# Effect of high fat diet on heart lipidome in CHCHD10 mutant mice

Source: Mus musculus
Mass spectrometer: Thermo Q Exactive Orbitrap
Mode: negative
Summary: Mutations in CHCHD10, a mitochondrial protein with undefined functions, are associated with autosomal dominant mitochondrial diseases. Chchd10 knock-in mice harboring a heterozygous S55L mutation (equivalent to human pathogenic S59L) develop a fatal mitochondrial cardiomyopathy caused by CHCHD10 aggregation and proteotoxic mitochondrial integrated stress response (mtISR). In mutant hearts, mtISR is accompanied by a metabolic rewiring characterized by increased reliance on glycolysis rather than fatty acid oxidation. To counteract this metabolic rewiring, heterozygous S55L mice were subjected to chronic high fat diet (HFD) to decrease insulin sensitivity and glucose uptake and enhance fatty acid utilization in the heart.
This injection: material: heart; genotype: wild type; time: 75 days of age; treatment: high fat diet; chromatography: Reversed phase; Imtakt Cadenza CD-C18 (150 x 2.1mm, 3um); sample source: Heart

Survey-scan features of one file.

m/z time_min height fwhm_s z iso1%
908.4154 15.52 3.3e4 9 - -
881.4780 15.54 4.4e5 12 1 50
1492.0116 15.54 1.7e5 9 1 124
875.4602 15.54 1.6e5 12 1 49
943.4468 15.54 9.7e4 13 1 68
886.4314 15.54 9.7e4 12 1 49
865.4613 15.54 9.0e4 12 1 47
897.4555 15.54 8.2e4 13 - -
1068.6687 15.54 7.8e4 13 1 64
871.4492 15.54 7.4e4 13 1 60
915.4581 15.54 6.3e4 8 - -
966.4526 15.54 6.1e4 8 - -
690.0049 15.54 5.4e4 23 - -
847.5501 15.54 5.4e4 28 - -
780.5517 15.54 5.0e4 12 1 44
965.4375 15.54 4.7e4 7 - -
1017.4514 15.54 4.7e4 6 - -
299.9188 15.54 4.7e4 22 - -
840.4256 15.54 4.2e4 11 - -
933.4499 15.54 3.4e4 9 - -
718.4821 15.56 3.7e5 13 1 36
803.4616 15.56 2.0e5 12 1 39
949.4652 15.56 1.6e5 12 1 44
898.4672 15.56 1.5e5 11 1 40
829.4619 15.56 1.4e5 13 - -
1513.9922 15.56 1.1e5 8 1 72
844.4222 15.56 8.6e4 12 - -
845.4254 15.56 7.9e4 12 - -
786.4734 15.56 5.6e4 13 - -
340.2029 15.56 5.2e4 23 - -
912.4085 15.56 4.5e4 7 - -
808.5503 15.56 4.5e4 15 - -
1011.4357 15.56 3.7e4 12 - -
870.3688 15.56 3.6e4 8 - -
689.0055 15.58 3.8e4 9 - -
497.1672 15.58 3.7e4 20 - -
876.5398 15.60 3.9e4 9 - -
886.5540 15.62 4.9e5 13 1 33
840.5066 15.62 7.4e4 11 - -
1165.6905 15.62 6.9e4 15 - -
953.5392 15.62 6.6e4 11 - -
393.1715 15.62 3.9e4 7 - -
1332.7004 15.62 3.6e4 13 - -
839.5627 15.64 1.6e5 16 1 40
719.4639 15.64 1.6e5 15 1 52
748.4906 15.64 1.2e5 9 1 61
1263.7153 15.64 9.7e4 13 - -
265.1475 15.64 5.1e4 25 - -
906.5488 15.64 4.4e4 9 - -
396.1459 15.64 4.0e4 14 - -
924.4868 15.64 3.3e4 4 - -
832.5495 15.66 1.0e5 16 1 50
969.5648 15.66 9.6e4 15 - -
856.4980 15.66 8.5e4 13 - -
939.5261 15.66 7.0e4 9 1 65
1500.0482 15.66 4.3e4 6 - -
232.9313 15.66 4.0e4 13 - -
939.9940 15.66 4.0e4 9 - -
651.9500 15.66 3.6e4 11 - -
1264.7165 15.68 1.3e5 13 1 74
1249.7307 15.68 1.2e5 12 1 34
880.5106 15.68 8.3e4 9 1 56
1166.6921 15.68 5.2e4 15 - -
362.8752 15.68 5.0e4 9 - -
649.9532 15.68 3.6e4 23 - -
986.5371 15.68 3.4e4 8 - -
1383.6952 15.68 3.3e4 5 - -
838.5610 15.70 3.5e5 16 - -
602.4823 15.70 1.1e5 12 1 44
1315.7113 15.70 8.5e4 12 1 68
602.8913 15.70 5.1e4 15 - -
907.4929 15.70 4.4e4 15 1 60
829.4749 15.70 4.0e4 6 - -
410.1617 15.70 3.7e4 15 - -
712.4929 15.72 2.8e5 12 1 38
820.4680 15.72 1.3e5 12 1 53
966.4689 15.72 8.0e4 11 1 52
960.4527 15.72 7.2e4 12 1 62
633.8849 15.72 4.9e4 19 - -
888.4557 15.72 4.7e4 8 - -
1501.0531 15.72 3.9e4 11 - -
1232.6485 15.72 3.6e4 7 1 75
603.8925 15.72 3.5e4 5 - -
907.4395 15.72 3.4e4 8 - -
405.0165 15.72 3.3e4 8 - -
1247.7242 15.74 3.6e5 12 1 68
860.4955 15.74 2.0e5 12 1 38
915.4730 15.74 1.1e5 11 - -
905.4815 15.74 1.0e5 13 1 48
634.8813 15.74 1.0e5 29 1 39
1526.0193 15.74 8.3e4 6 1 77
248.9217 15.74 8.3e4 27 - -
715.4929 15.74 7.6e4 14 1 62
762.5799 15.74 6.8e4 8 - -
1561.0149 15.74 5.5e4 8 1 115
1237.6946 15.74 4.7e4 12 - -
833.4816 15.74 4.6e4 11 1 65
927.4730 15.74 4.4e4 22 1 92
910.4387 15.74 4.3e4 12 1 69
632.8859 15.74 4.1e4 13 - -
1367.9795 15.74 3.6e4 16 - -
838.5192 15.76 3.7e5 13 1 46
847.4863 15.76 3.5e5 12 1 52
821.5294 15.76 3.2e5 13 1 52
898.4850 15.76 2.6e5 12 1 49
1517.0555 15.76 1.5e5 8 1 109
931.4954 15.76 1.4e5 14 2 85
791.4989 15.76 1.3e5 13 1 43
892.4661 15.76 1.3e5 11 1 62
825.5045 15.76 1.2e5 13 1 40
1539.0367 15.76 1.2e5 9 1 109
811.4993 15.76 1.1e5 12 - -
860.5816 15.76 9.0e4 14 1 55
970.5710 15.76 6.4e4 18 1 69
914.4576 15.76 5.9e4 13 - -
983.4559 15.76 5.1e4 8 1 28
1028.4383 15.76 5.0e4 7 - -
1166.9909 15.76 4.5e4 46 - -
784.5485 15.76 4.4e4 12 1 35
945.4781 15.76 4.1e4 8 - -
872.4928 15.76 3.9e4 11 - -
863.4595 15.76 3.8e4 8 - -
843.5106 15.78 4.1e5 12 1 48
902.5918 15.78 4.0e5 12 1 57
231.9315 15.78 2.9e5 70 - -
808.5142 15.78 2.2e5 15 1 44
837.4924 15.78 1.9e5 11 - -
1508.0896 15.78 1.7e5 8 1 71
846.4703 15.78 1.2e5 11 - -
911.4984 15.78 1.2e5 9 1 37
851.5188 15.78 9.7e4 8 1 57
1530.0704 15.78 9.0e4 8 1 84
326.1876 15.78 8.8e4 29 - -
1552.0497 15.78 5.9e4 9 - -
855.4666 15.78 4.7e4 11 - -
882.4669 15.78 4.7e4 6 - -
207.1387 15.78 3.6e4 28 - -
1535.1028 15.78 3.3e4 12 - -
868.5324 15.80 8.7e4 6 - -
859.4862 15.80 8.7e4 13 - -
916.4696 15.80 5.7e4 22 - -
254.0150 15.80 3.7e4 19 - -
271.0546 15.80 3.6e4 6 - -
487.0192 15.80 3.6e4 7 - -
979.4865 15.80 3.3e4 11 - -
1566.9640 15.82 9.2e4 116 - -
795.5582 15.82 8.3e4 7 1 62
842.4957 15.82 6.3e4 14 - -
1080.5382 15.82 6.3e4 6 1 99
962.4569 15.82 4.3e4 11 1 81
873.4997 15.84 1.3e5 13 1 43
1585.1165 15.84 1.1e5 6 1 90
803.5507 15.84 3.7e4 9 - -
766.5391 15.84 3.3e4 7 - -
866.5476 15.86 2.7e5 8 - -
1012.5505 15.86 2.3e5 7 1 52
856.5093 15.86 2.2e5 8 1 62
961.5502 15.86 1.7e5 8 1 49
928.5456 15.86 9.8e4 6 1 47
669.4505 15.86 8.7e4 12 1 48
1029.5386 15.86 8.6e4 8 - -
1074.5209 15.86 5.4e4 7 - -
890.5535 15.86 5.4e4 7 - -
864.5762 15.86 4.8e4 3 - -
768.5393 15.86 4.7e4 5 - -
834.5294 15.88 3.2e5 14 1 53
924.5601 15.88 2.6e5 8 1 46
778.5698 15.88 1.3e5 12 1 51
960.5353 15.88 1.1e5 8 - -
1221.7461 15.88 9.5e4 10 - -
1006.5337 15.88 9.1e4 7 - -
924.5005 15.88 7.2e4 8 - -
820.5511 15.88 6.4e4 10 - -
951.5192 15.88 5.5e4 5 - -
817.5582 15.88 4.1e4 7 - -
879.5854 15.90 4.3e5 10 - -
986.5354 15.90 4.0e5 12 1 73
936.5385 15.90 2.2e5 9 - -
1559.1017 15.90 2.0e5 12 1 116
908.5203 15.90 1.8e5 8 - -
1568.0688 15.90 1.3e5 6 - -
806.5364 15.90 1.2e5 8 - -
1048.5070 15.90 1.0e5 6 - -
910.5177 15.90 8.0e4 8 - -
619.4343 15.91 2.1e5 8 1 34
797.5345 15.91 2.0e5 13 1 42
1594.0852 15.91 1.1e5 8 1 80
1054.5226 15.91 1.1e5 5 - -
235.9256 15.91 6.5e4 37 - -
902.5314 15.93 4.3e5 22 - -
736.4934 15.93 2.3e5 8 1 39
998.4916 15.93 1.5e5 24 1 94
1002.5082 15.93 1.5e5 6 1 72
991.6398 15.93 1.2e5 6 1 81
982.5244 15.93 1.0e5 5 - -
1037.4957 15.93 9.3e4 6 - -
221.1539 15.93 8.9e4 6 - -
965.5417 15.95 1.3e5 6 - -
294.1782 15.95 1.1e5 7 - -
950.5777 15.95 1.0e5 14 - -
